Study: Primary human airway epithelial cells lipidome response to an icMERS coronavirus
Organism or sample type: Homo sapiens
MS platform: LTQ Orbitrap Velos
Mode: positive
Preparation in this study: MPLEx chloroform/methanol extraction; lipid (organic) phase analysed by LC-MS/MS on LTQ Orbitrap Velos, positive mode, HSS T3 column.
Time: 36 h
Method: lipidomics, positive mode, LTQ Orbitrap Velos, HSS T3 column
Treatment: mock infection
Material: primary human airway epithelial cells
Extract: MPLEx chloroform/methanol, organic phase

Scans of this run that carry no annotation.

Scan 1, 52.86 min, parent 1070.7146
566.6093 -> I=143
584.6328 -> I=999
746.7900 -> I=195
908.7467 -> I=386
1052.8995 -> I=76

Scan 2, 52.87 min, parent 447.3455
85.0744 -> I=212
99.0728 -> I=156
141.0414 -> I=681
148.9917 -> I=78
289.1377 -> I=999
307.1645 -> I=289
429.4357 -> I=104
431.0984 -> I=127

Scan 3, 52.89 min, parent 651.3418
277.3185 -> I=78
295.2797 -> I=671
322.0558 -> I=353
632.5053 -> I=59
634.2495 -> I=999

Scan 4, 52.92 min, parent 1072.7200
567.4236 -> I=153
568.6880 -> I=153
584.6738 -> I=528
585.6631 -> I=796
586.6234 -> I=999
732.4874 -> I=44
746.7635 -> I=87
747.6908 -> I=190
748.7607 -> I=267
909.3304 -> I=51
910.0959 -> I=258
910.7905 -> I=638
1054.9331 -> I=190

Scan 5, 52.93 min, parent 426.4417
97.1013 -> I=49
111.0438 -> I=45
128.0706 -> I=103
300.3257 -> I=52
312.8952 -> I=48
342.3717 -> I=48
370.3973 -> I=50
396.4212 -> I=69
408.4198 -> I=999

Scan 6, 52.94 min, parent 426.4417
366.3427 -> I=61
370.3946 -> I=135
391.4181 -> I=75
408.4758 -> I=999
409.4231 -> I=390

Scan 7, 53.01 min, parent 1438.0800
705.8883 -> I=53
706.6140 -> I=834
720.6318 -> I=121
732.6154 -> I=999
733.6212 -> I=62
746.6651 -> I=129
889.6277 -> I=47
915.7108 -> I=60
1379.2446 -> I=58

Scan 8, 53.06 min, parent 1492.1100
732.7124 -> I=840
733.6919 -> I=920
734.6585 -> I=229
746.7054 -> I=117
747.7197 -> I=133
757.7986 -> I=62
758.7261 -> I=858
759.6910 -> I=999
760.6880 -> I=319
772.7131 -> I=127
773.7075 -> I=159
774.7886 -> I=45
915.7421 -> I=43
916.7809 -> I=70
942.7917 -> I=60
1432.2314 -> I=83
1433.3053 -> I=57

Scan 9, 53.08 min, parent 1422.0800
690.6329 -> I=999
704.6576 -> I=134
732.6788 -> I=737
746.6986 -> I=122
915.7889 -> I=121
1363.2881 -> I=44

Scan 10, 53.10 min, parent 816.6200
184.0744 -> I=49
629.6542 -> I=103
630.6863 -> I=173
631.6620 -> I=999
798.7953 -> I=88

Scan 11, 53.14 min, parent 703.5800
184.0206 -> I=999
562.5865 -> I=42
685.6596 -> I=151

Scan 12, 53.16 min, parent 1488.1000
705.6978 -> I=65
706.6544 -> I=129
730.6249 -> I=76
732.6249 -> I=960
746.6144 -> I=134
754.6016 -> I=136
755.6902 -> I=177
756.6411 -> I=999
758.6189 -> I=98
770.6376 -> I=137
782.6558 -> I=232
783.6644 -> I=81
915.8187 -> I=55
939.8549 -> I=58
965.7424 -> I=112
966.7286 -> I=54
1429.2417 -> I=81

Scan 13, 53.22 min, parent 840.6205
653.6318 -> I=67
655.6482 -> I=999
758.8557 -> I=43
781.6827 -> I=63
782.7642 -> I=388
783.4741 -> I=40
822.7490 -> I=116

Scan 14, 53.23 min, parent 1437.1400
705.6937 -> I=616
732.6464 -> I=999
733.5411 -> I=43
746.6506 -> I=100
915.7150 -> I=973
916.7748 -> I=52

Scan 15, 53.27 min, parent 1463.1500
705.6993 -> I=588
732.6956 -> I=584
746.7247 -> I=90
758.7015 -> I=999
759.6832 -> I=43
772.7252 -> I=81
915.7388 -> I=46
941.7852 -> I=885
942.8282 -> I=43

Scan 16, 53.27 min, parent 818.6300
184.0791 -> I=132
518.3781 -> I=136
522.5499 -> I=83
536.1304 -> I=99
578.1600 -> I=74
631.6259 -> I=138
632.7852 -> I=122
633.7438 -> I=524
634.6110 -> I=76
669.6914 -> I=66
677.5807 -> I=201
704.5405 -> I=72
731.8885 -> I=147
732.6680 -> I=640
733.7260 -> I=999
747.6183 -> I=70
758.7424 -> I=276
759.6178 -> I=231
760.6857 -> I=937
780.7242 -> I=82
800.6980 -> I=571
801.7411 -> I=133

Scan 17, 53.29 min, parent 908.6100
355.1763 -> I=72
430.1198 -> I=72
476.3518 -> I=109
573.7023 -> I=73
584.6499 -> I=999
603.6098 -> I=323
630.6226 -> I=72
672.1440 -> I=82
722.6492 -> I=88
723.7405 -> I=78
732.5891 -> I=201
746.7939 -> I=75
848.6322 -> I=94
849.6017 -> I=72
850.7882 -> I=102
854.9835 -> I=79
865.7142 -> I=108
873.8197 -> I=140
878.1299 -> I=90
890.9047 -> I=394
891.6306 -> I=216
899.4921 -> I=98

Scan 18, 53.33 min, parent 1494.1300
732.6970 -> I=377
733.6632 -> I=848
734.6840 -> I=911
735.6826 -> I=460
736.6653 -> I=101
746.6720 -> I=56
747.6899 -> I=119
748.6727 -> I=134
749.6884 -> I=70
758.6843 -> I=319
759.6891 -> I=945
760.6880 -> I=999
761.6642 -> I=512
762.6633 -> I=104
772.7302 -> I=52
773.6923 -> I=114
774.6893 -> I=142
775.7209 -> I=87
917.7112 -> I=68
943.7412 -> I=72
1434.2318 -> I=126
1435.2471 -> I=61

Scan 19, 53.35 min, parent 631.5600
177.1388 -> I=269
178.0874 -> I=203
189.1528 -> I=168
262.2043 -> I=108
267.2623 -> I=187
268.3344 -> I=293
269.3246 -> I=116
271.2863 -> I=271
272.2618 -> I=515
289.3060 -> I=127
290.2685 -> I=174
291.2512 -> I=118
310.2651 -> I=185
341.3406 -> I=402
342.3422 -> I=693
343.3476 -> I=469
345.3488 -> I=387
346.3349 -> I=999
347.3202 -> I=661
557.6181 -> I=214
575.6175 -> I=244
613.6100 -> I=366

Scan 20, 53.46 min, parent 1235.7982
477.2350 -> I=75
478.4019 -> I=938
492.5873 -> I=102
504.5982 -> I=147
563.5114 -> I=98
620.7070 -> I=91
732.6581 -> I=210
758.7245 -> I=999
763.6141 -> I=71
772.8052 -> I=259
795.6317 -> I=62
910.8984 -> I=97
923.9752 -> I=142
944.8896 -> I=65
996.5386 -> I=109
1008.0265 -> I=118
1067.2623 -> I=72
1094.7245 -> I=109
1124.3270 -> I=63
1177.0111 -> I=95
1191.1786 -> I=159
1217.3699 -> I=108

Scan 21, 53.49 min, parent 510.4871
104.1070 -> I=159
106.8776 -> I=101
110.0019 -> I=63
169.8241 -> I=62
184.0733 -> I=999
216.8472 -> I=58
226.0863 -> I=89
264.2677 -> I=351
271.9643 -> I=72
278.3234 -> I=62
290.2287 -> I=61
335.7850 -> I=66
437.3106 -> I=64
443.4558 -> I=63
492.4572 -> I=91

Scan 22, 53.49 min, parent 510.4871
492.5443 -> I=999
493.4830 -> I=108

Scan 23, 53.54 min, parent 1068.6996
564.6180 -> I=357
582.8113 -> I=68
726.7147 -> I=69
888.8279 -> I=133
906.7333 -> I=87
1050.7867 -> I=999
1051.6202 -> I=44

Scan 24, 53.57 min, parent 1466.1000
732.6831 -> I=841
733.6825 -> I=999
734.6729 -> I=294
746.7001 -> I=111
747.6973 -> I=160
916.7629 -> I=68
1406.2675 -> I=42

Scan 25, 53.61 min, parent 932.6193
561.6318 -> I=136
581.5416 -> I=217
656.7744 -> I=284
704.1249 -> I=163
705.6737 -> I=151
732.7333 -> I=554
733.7319 -> I=475
758.6300 -> I=355
760.0398 -> I=175
791.5665 -> I=140
799.7515 -> I=138
813.0529 -> I=173
852.0944 -> I=187
856.8507 -> I=151
872.6920 -> I=722
873.8488 -> I=221
886.9720 -> I=164
888.7246 -> I=147
900.6910 -> I=135
914.9076 -> I=999
915.8170 -> I=172
923.1952 -> I=223

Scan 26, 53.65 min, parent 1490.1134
732.6535 -> I=914
746.6958 -> I=125
758.6561 -> I=999
772.6908 -> I=144
915.8085 -> I=43
941.7311 -> I=48
1431.1807 -> I=51

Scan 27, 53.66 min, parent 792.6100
184.0428 -> I=999
184.8340 -> I=78
607.7028 -> I=58
733.7065 -> I=105
774.7998 -> I=136

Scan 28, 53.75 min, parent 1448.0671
690.6815 -> I=254
691.5891 -> I=59
704.6750 -> I=55
714.6697 -> I=68
716.6483 -> I=999
730.7415 -> I=92
732.6481 -> I=894
733.5959 -> I=142
746.7188 -> I=147
758.6694 -> I=688
899.7781 -> I=54
915.7407 -> I=88
1389.1219 -> I=63

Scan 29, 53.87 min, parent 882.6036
308.0568 -> I=999
476.5339 -> I=99
477.8425 -> I=72
478.5353 -> I=141
504.5601 -> I=148
600.5365 -> I=78
602.3678 -> I=70
622.5774 -> I=83
627.8011 -> I=103
628.4711 -> I=317
697.7733 -> I=78
759.7126 -> I=151
765.4301 -> I=96
780.9034 -> I=67
789.2803 -> I=114
805.6217 -> I=72
806.8754 -> I=92
822.6620 -> I=847
823.7931 -> I=65
824.8595 -> I=90
864.7906 -> I=310
865.7762 -> I=252

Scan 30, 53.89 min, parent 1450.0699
690.7736 -> I=354
691.8046 -> I=144
692.6847 -> I=461
706.5461 -> I=76
716.6353 -> I=440
717.6913 -> I=999
718.7549 -> I=592
720.6565 -> I=106
730.7836 -> I=109
732.5482 -> I=975
733.6248 -> I=913
734.7266 -> I=157
746.8267 -> I=290
758.6157 -> I=671
759.5829 -> I=366
760.6793 -> I=416
857.7677 -> I=74
901.0227 -> I=73
915.7355 -> I=690
916.8148 -> I=783
1391.2480 -> I=161
1432.2197 -> I=71

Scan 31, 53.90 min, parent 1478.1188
720.6556 -> I=907
734.6592 -> I=129
758.6395 -> I=999
759.6196 -> I=47
772.6591 -> I=155
903.7397 -> I=51
941.6809 -> I=64
1419.1473 -> I=53

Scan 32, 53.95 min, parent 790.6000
603.6366 -> I=115
604.6689 -> I=173
605.6364 -> I=999
732.6904 -> I=142

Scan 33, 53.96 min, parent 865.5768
581.3563 -> I=60
605.5981 -> I=148
680.6533 -> I=244
720.7260 -> I=171
732.6721 -> I=139
733.7076 -> I=395
734.6738 -> I=999
748.6747 -> I=49
806.7719 -> I=66
830.5461 -> I=66
847.6967 -> I=111

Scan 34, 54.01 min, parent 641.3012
267.2502 -> I=634
339.9931 -> I=245
622.8899 -> I=66
624.2489 -> I=999

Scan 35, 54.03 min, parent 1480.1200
720.6638 -> I=767
721.6801 -> I=896
722.6659 -> I=223
734.7643 -> I=106
735.6929 -> I=131
758.6774 -> I=752
759.6761 -> I=999
760.6978 -> I=311
772.6838 -> I=119
773.7178 -> I=147
774.6998 -> I=43
903.7676 -> I=42
904.7838 -> I=60
941.8083 -> I=41
942.8864 -> I=61
1420.2971 -> I=55
1421.2432 -> I=51

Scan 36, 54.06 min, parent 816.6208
629.7181 -> I=127
630.5906 -> I=104
631.6708 -> I=999
632.7227 -> I=45
758.6219 -> I=783
760.5442 -> I=42
798.7816 -> I=58

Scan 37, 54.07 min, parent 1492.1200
732.6869 -> I=779
733.6780 -> I=898
734.6692 -> I=236
746.7336 -> I=122
747.7760 -> I=134
758.7151 -> I=746
759.6890 -> I=999
760.6998 -> I=278
772.6790 -> I=98
773.7153 -> I=158
916.7758 -> I=64
942.8149 -> I=58
1432.2640 -> I=66
1433.3207 -> I=56

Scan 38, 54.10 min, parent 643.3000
267.2923 -> I=345
268.2658 -> I=121
269.2788 -> I=133
340.0486 -> I=69
342.1168 -> I=101
624.9890 -> I=115
626.2873 -> I=999

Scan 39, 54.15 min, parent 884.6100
308.1252 -> I=152
364.1667 -> I=202
476.4297 -> I=205
502.3850 -> I=131
504.4784 -> I=185
628.3892 -> I=107
629.7838 -> I=123
651.9156 -> I=118
690.5814 -> I=999
698.6561 -> I=325
699.6838 -> I=157
743.7997 -> I=117
746.7666 -> I=96
758.9407 -> I=96
767.7272 -> I=135
808.6918 -> I=125
824.6056 -> I=792
826.8623 -> I=195
840.0156 -> I=119
850.6340 -> I=102
866.9108 -> I=482
867.7809 -> I=383

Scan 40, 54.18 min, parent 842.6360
184.0414 -> I=72
655.6729 -> I=102
656.7323 -> I=131
657.6953 -> I=999
784.7622 -> I=65
824.8794 -> I=136

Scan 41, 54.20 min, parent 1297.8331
520.6053 -> I=75
540.7638 -> I=59
676.6527 -> I=63
758.7438 -> I=999
759.7734 -> I=106
760.8848 -> I=47
1006.0225 -> I=51
1006.9966 -> I=651
1044.6409 -> I=53
1046.9172 -> I=50
1180.8846 -> I=47
1238.3407 -> I=52
1280.1700 -> I=64

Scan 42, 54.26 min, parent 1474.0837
690.7123 -> I=441
691.6714 -> I=58
704.7296 -> I=67
714.7104 -> I=41
715.6754 -> I=83
716.6411 -> I=577
730.7485 -> I=66
732.7581 -> I=66
742.7606 -> I=49
758.6562 -> I=999
759.6444 -> I=161
772.7025 -> I=92
782.8030 -> I=57
783.8796 -> I=95
784.6970 -> I=573
798.7869 -> I=119
967.8466 -> I=50
1415.1156 -> I=77

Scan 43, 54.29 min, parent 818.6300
183.9986 -> I=999
605.7415 -> I=48
631.7452 -> I=68
632.8248 -> I=67
633.7422 -> I=215
635.6609 -> I=59
732.6899 -> I=49
733.7194 -> I=44
759.5771 -> I=331
760.6281 -> I=127
800.6378 -> I=280

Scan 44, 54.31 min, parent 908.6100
287.0167 -> I=435
308.0788 -> I=362
357.1547 -> I=226
502.5259 -> I=147
584.6390 -> I=999
605.5748 -> I=197
627.5382 -> I=259
648.6556 -> I=244
714.6426 -> I=134
722.5865 -> I=533
723.4590 -> I=136
732.7496 -> I=146
777.7782 -> I=173
829.8250 -> I=161
831.5443 -> I=131
832.8308 -> I=402
848.5609 -> I=611
849.7632 -> I=448
850.8094 -> I=397
872.8376 -> I=191
890.2961 -> I=323
891.2825 -> I=973

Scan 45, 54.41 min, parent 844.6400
184.0413 -> I=111
562.4502 -> I=83
574.5406 -> I=41
603.4133 -> I=92
657.7628 -> I=48
659.7850 -> I=999
661.6635 -> I=85
682.8849 -> I=370
757.6442 -> I=52
758.7655 -> I=220
759.7041 -> I=424
773.8363 -> I=85
784.7637 -> I=106
785.6481 -> I=162
786.7582 -> I=352
788.3815 -> I=96
826.7456 -> I=204
827.7455 -> I=66
844.6321 -> I=207

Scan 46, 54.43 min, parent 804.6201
146.9817 -> I=385
184.0730 -> I=999
599.5029 -> I=144
621.4840 -> I=698
745.4786 -> I=109

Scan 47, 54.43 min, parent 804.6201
184.0944 -> I=48
619.6901 -> I=154
621.6160 -> I=137
745.5741 -> I=999
746.7157 -> I=61

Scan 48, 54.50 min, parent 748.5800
184.0447 -> I=999
185.0256 -> I=251
185.9996 -> I=83
624.6098 -> I=126

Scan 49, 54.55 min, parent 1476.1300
691.8129 -> I=66
692.6955 -> I=999
706.7051 -> I=119
716.6920 -> I=108
717.6876 -> I=115
758.6720 -> I=87
759.6826 -> I=75
784.7074 -> I=895
785.7739 -> I=64
798.6976 -> I=168
967.8015 -> I=120
1417.2833 -> I=66

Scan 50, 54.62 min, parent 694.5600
184.0731 -> I=999
185.0767 -> I=266
186.0774 -> I=110

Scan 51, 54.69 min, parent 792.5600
605.6785 -> I=135
606.7167 -> I=198
607.6566 -> I=999

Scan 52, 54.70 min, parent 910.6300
283.0371 -> I=142
522.0638 -> I=51
548.5201 -> I=80
575.5324 -> I=70
605.7637 -> I=283
627.7853 -> I=52
629.7659 -> I=74
650.6428 -> I=96
651.6750 -> I=999
669.7214 -> I=51
716.6442 -> I=985
722.8807 -> I=104
724.6320 -> I=244
725.7261 -> I=86
749.4712 -> I=66
768.7997 -> I=59
769.6865 -> I=67
823.1622 -> I=55
850.6525 -> I=283
851.7937 -> I=54
892.8514 -> I=316
893.8431 -> I=158

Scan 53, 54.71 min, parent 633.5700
165.1826 -> I=82
175.1277 -> I=77
189.2025 -> I=71
191.1926 -> I=121
249.2374 -> I=124
250.2284 -> I=121
264.2016 -> I=85
267.2552 -> I=215
268.2594 -> I=261
269.3136 -> I=77
273.2881 -> I=82
291.2951 -> I=395
292.3029 -> I=609
293.3255 -> I=301
330.2988 -> I=107
347.3355 -> I=546
348.3231 -> I=999
349.3430 -> I=587
558.6704 -> I=230
559.6733 -> I=372
576.6727 -> I=87
577.6020 -> I=155

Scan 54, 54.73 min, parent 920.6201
577.2402 -> I=58
604.3665 -> I=82
611.7371 -> I=69
614.5911 -> I=58
629.7090 -> I=56
678.9023 -> I=60
679.5808 -> I=63
788.8524 -> I=108
789.8910 -> I=128
792.5815 -> I=84
808.2719 -> I=132
860.6356 -> I=82
862.7953 -> I=98
863.6316 -> I=235
864.5511 -> I=999
865.7054 -> I=177
866.7039 -> I=58
884.7533 -> I=60
885.6816 -> I=74
902.2605 -> I=123
902.8979 -> I=391
903.8054 -> I=205

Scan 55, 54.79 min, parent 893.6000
319.0970 -> I=120
583.3527 -> I=109
603.7963 -> I=94
608.2867 -> I=310
630.7275 -> I=119
631.9626 -> I=375
632.7502 -> I=274
633.7081 -> I=972
708.7964 -> I=98
746.7100 -> I=129
748.7043 -> I=271
761.6769 -> I=206
762.8240 -> I=999
808.8148 -> I=303
834.6646 -> I=158
835.6924 -> I=181
847.2767 -> I=150
849.8243 -> I=131
856.2303 -> I=232
875.0637 -> I=145
875.8029 -> I=860
876.7434 -> I=344

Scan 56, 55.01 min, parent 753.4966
184.1284 -> I=103
227.1960 -> I=102
367.3951 -> I=500
389.3271 -> I=109
390.3239 -> I=90
391.3141 -> I=77
533.5608 -> I=68
611.6820 -> I=183
612.7226 -> I=289
639.4313 -> I=999
655.6785 -> I=75
677.3816 -> I=66
693.6088 -> I=434
694.7401 -> I=331
695.9172 -> I=194
696.5457 -> I=702
697.6476 -> I=269
717.9240 -> I=89
734.7809 -> I=105
735.7168 -> I=497
736.5027 -> I=396
745.1262 -> I=104

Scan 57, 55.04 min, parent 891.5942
538.6085 -> I=41
583.4449 -> I=148
607.5731 -> I=128
625.6412 -> I=65
631.6697 -> I=979
746.6742 -> I=68
758.8094 -> I=78
759.8616 -> I=309
760.7397 -> I=999
774.6495 -> I=198
815.8330 -> I=61
831.8661 -> I=52
832.9083 -> I=45
833.9581 -> I=50
873.8331 -> I=281

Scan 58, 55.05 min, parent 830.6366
184.1328 -> I=142
643.7993 -> I=45
644.7952 -> I=56
645.6490 -> I=330
647.5930 -> I=151
771.5876 -> I=999
772.5895 -> I=71
812.8076 -> I=91

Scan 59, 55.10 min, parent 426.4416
99.9133 -> I=90
127.0983 -> I=51
128.1093 -> I=59
165.2035 -> I=50
169.0886 -> I=101
184.0131 -> I=48
258.1462 -> I=78
259.2904 -> I=297
269.0920 -> I=81
286.2689 -> I=59
298.3718 -> I=61
320.1733 -> I=84
333.3459 -> I=63
338.9550 -> I=64
348.4303 -> I=51
353.3290 -> I=52
356.3520 -> I=74
367.3568 -> I=71
392.7199 -> I=55
396.6908 -> I=76
408.4437 -> I=686
409.3893 -> I=999

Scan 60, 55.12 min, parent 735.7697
184.0731 -> I=999
185.0768 -> I=182
186.0776 -> I=107
368.3888 -> I=902
369.3920 -> I=898
